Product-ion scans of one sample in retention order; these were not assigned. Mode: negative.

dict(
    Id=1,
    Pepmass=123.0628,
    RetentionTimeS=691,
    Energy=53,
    masses=[75.013, 77.029, 91.991, 92.123, 123.063],
    heights=[684, 1000, 96, 82, 411]
)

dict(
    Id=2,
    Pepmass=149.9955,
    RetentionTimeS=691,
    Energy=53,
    masses=[86.041, 91.989, 91.994, 103.040, 106.006, 110.944, 121.880, 123.027, 145.915],
    heights=[481, 1000, 640, 498, 572, 448, 486, 492, 530]
)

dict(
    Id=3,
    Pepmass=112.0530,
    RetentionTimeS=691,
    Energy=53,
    masses=[50.545, 51.676, 63.291, 75.349, 91.989, 91.994, 112.053],
    heights=[60, 63, 78, 72, 161, 133, 1000]
)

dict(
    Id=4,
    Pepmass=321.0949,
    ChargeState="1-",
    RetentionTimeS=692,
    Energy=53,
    masses=[53.058, 91.993, 102.057, 107.866, 128.038, 187.207, 222.909],
    heights=[273, 1000, 443, 407, 328, 319, 309]
)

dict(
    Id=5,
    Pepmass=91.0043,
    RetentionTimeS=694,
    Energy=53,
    masses=[52.395, 53.039, 56.992, 60.139, 71.243, 87.207],
    heights=[708, 805, 890, 901, 849, 1000]
)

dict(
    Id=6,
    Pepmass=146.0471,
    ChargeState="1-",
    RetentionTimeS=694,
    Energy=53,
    masses=[58.986, 65.002, 91.989, 91.994, 100.910, 102.058],
    heights=[351, 419, 790, 1000, 458, 626]
)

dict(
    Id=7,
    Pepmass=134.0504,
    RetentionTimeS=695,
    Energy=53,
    masses=[51.957, 72.017, 107.038, 116.008, 134.049],
    heights=[217, 386, 430, 769, 1000]
)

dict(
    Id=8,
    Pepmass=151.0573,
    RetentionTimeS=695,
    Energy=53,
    masses=[70.895, 91.993, 106.064],
    heights=[749, 873, 1000]
)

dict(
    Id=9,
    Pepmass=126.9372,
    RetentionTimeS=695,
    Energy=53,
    masses=[56.437, 60.868, 63.329, 71.766, 80.133, 82.947, 88.836, 91.936, 91.990, 97.763, 99.837, 109.647, 113.325, 114.665],
    heights=[448, 443, 469, 505, 525, 1000, 477, 491, 563, 571, 472, 484, 523, 535]
)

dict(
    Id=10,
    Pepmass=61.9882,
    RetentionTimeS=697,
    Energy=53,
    masses=[61.988],
    heights=[1000]
)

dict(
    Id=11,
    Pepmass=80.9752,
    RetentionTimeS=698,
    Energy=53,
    masses=[52.951, 56.572, 64.489, 74.134],
    heights=[907, 1000, 888, 948]
)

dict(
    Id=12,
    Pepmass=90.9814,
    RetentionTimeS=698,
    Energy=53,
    masses=[62.370, 70.600],
    heights=[958, 1000]
)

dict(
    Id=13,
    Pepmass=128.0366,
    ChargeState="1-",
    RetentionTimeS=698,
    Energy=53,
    masses=[51.303, 59.601, 80.237, 84.944, 91.839],
    heights=[439, 445, 503, 1000, 574]
)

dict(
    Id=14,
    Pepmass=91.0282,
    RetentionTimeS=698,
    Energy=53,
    masses=[73.296, 88.509],
    heights=[1000, 639]
)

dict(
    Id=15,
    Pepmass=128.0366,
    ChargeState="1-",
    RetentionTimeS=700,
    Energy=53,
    masses=[74.082, 74.353, 91.992, 128.037],
    heights=[22, 20, 24, 1000]
)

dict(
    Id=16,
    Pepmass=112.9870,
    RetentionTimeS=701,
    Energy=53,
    masses=[68.996, 84.991, 112.987],
    heights=[1000, 24, 45]
)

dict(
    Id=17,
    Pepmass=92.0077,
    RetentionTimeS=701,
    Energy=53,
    masses=[51.918, 56.173, 79.407],
    heights=[930, 891, 1000]
)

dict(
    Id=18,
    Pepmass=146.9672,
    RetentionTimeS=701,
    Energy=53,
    masses=[53.388, 55.226, 59.936, 61.988, 65.340, 65.360, 91.991, 94.449, 106.189, 109.738],
    heights=[30, 36, 34, 1000, 34, 33, 71, 41, 40, 35]
)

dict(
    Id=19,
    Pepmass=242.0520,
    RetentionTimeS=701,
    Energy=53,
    masses=[52.685, 61.988, 64.451, 69.998, 71.128, 81.852, 90.214, 91.992, 118.763, 128.276, 166.508, 168.267],
    heights=[60, 1000, 63, 65, 60, 69, 62, 137, 65, 69, 72, 74]
)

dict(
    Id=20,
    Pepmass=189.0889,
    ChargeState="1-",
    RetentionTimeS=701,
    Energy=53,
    masses=[54.292, 55.731, 69.688, 71.257, 78.429, 88.041, 91.989, 137.683, 160.496],
    heights=[385, 469, 457, 483, 599, 940, 1000, 550, 502]
)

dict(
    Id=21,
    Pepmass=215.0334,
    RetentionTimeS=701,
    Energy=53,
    masses=[70.499, 73.413, 74.466, 91.990, 110.335, 148.696, 175.911, 183.919],
    heights=[599, 672, 780, 1000, 671, 690, 646, 688]
)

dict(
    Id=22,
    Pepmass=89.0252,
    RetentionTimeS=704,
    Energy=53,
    masses=[51.718, 51.987, 54.046, 57.537, 62.291, 62.342, 64.458, 64.604, 66.569, 89.025],
    heights=[31, 31, 30, 31, 35, 34, 29, 29, 39, 1000]
)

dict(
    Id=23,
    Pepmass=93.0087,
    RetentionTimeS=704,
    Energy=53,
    masses=[71.643, 82.133],
    heights=[935, 1000]
)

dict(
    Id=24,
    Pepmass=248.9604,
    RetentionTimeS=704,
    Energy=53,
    masses=[84.991, 91.990, 91.995, 112.987, 121.937],
    heights=[90, 121, 59, 1000, 51]
)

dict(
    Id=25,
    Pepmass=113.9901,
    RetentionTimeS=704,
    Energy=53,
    masses=[51.843, 53.429, 54.207, 56.577, 57.343, 64.454, 65.375, 68.996, 75.410, 91.990],
    heights=[214, 203, 219, 206, 245, 238, 267, 225, 214, 1000]
)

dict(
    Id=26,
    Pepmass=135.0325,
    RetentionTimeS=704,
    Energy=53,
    masses=[65.015, 66.010, 89.025, 92.026, 113.945, 135.033],
    heights=[427, 156, 278, 1000, 145, 697]
)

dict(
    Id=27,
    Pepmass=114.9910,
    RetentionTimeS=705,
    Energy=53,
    masses=[91.991, 97.867, 104.404, 107.542],
    heights=[1000, 624, 652, 641]
)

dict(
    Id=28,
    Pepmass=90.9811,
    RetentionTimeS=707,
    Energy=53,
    masses=[67.494, 84.575],
    heights=[921, 1000]
)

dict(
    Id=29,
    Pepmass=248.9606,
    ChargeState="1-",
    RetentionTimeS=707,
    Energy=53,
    masses=[50.677, 54.073, 56.426, 68.749, 87.832, 91.992, 149.859],
    heights=[497, 483, 539, 633, 533, 1000, 652]
)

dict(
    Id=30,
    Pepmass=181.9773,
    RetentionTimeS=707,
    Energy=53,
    masses=[91.987, 91.994, 133.147, 159.913],
    heights=[575, 1000, 245, 293]
)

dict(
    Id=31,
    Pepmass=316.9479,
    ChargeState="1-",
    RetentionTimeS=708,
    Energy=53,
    masses=[74.943, 85.874, 91.993, 214.049],
    heights=[574, 636, 1000, 800]
)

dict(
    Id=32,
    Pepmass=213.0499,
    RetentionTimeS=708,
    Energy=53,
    masses=[62.965, 91.989, 138.031, 145.063],
    heights=[239, 404, 246, 1000]
)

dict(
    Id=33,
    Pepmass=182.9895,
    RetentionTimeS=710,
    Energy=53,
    masses=[68.996, 112.987],
    heights=[1000, 234]
)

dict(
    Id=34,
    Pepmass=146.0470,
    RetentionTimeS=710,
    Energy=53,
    masses=[59.914, 91.991, 102.057, 107.095, 129.060],
    heights=[422, 1000, 1000, 417, 381]
)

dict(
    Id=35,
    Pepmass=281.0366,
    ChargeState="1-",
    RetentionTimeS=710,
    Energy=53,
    masses=[62.932, 91.988, 91.993, 127.053, 145.063, 181.057, 213.051, 238.840, 245.851],
    heights=[172, 238, 360, 242, 1000, 222, 231, 204, 194]
)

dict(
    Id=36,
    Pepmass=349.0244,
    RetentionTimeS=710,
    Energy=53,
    masses=[91.990, 145.063, 186.137, 190.128, 231.232, 337.844],
    heights=[1000, 876, 535, 545, 725, 558]
)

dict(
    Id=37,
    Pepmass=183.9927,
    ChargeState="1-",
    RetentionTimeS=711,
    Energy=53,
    masses=[50.916, 68.996, 69.880, 69.999, 91.991, 109.019, 113.991],
    heights=[134, 1000, 128, 460, 282, 148, 164]
)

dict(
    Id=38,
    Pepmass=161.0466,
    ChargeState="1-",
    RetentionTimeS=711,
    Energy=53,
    masses=[50.792, 54.994, 57.508, 59.450, 62.034, 79.363, 87.596, 104.113, 115.249],
    heights=[731, 813, 868, 771, 853, 866, 958, 968, 1000]
)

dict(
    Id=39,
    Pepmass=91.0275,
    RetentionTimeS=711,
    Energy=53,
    masses=[51.844, 53.525, 60.678, 73.892, 74.859, 75.261, 85.099],
    heights=[766, 871, 794, 777, 928, 940, 1000]
)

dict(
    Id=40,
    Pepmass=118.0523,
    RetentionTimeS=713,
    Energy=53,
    masses=[69.919, 72.010, 74.025, 118.053],
    heights=[186, 564, 1000, 453]
)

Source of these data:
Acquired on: Thermo Q Exactive Orbitrap
This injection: run type: pooled QC; sample source: Quality Control; material: Duodenum; treatment group: Quality Control; chromatography: HILIC; Merck SeQuant ZIC-HILIC (150 x 2.1 mm, 5 µm)
Project: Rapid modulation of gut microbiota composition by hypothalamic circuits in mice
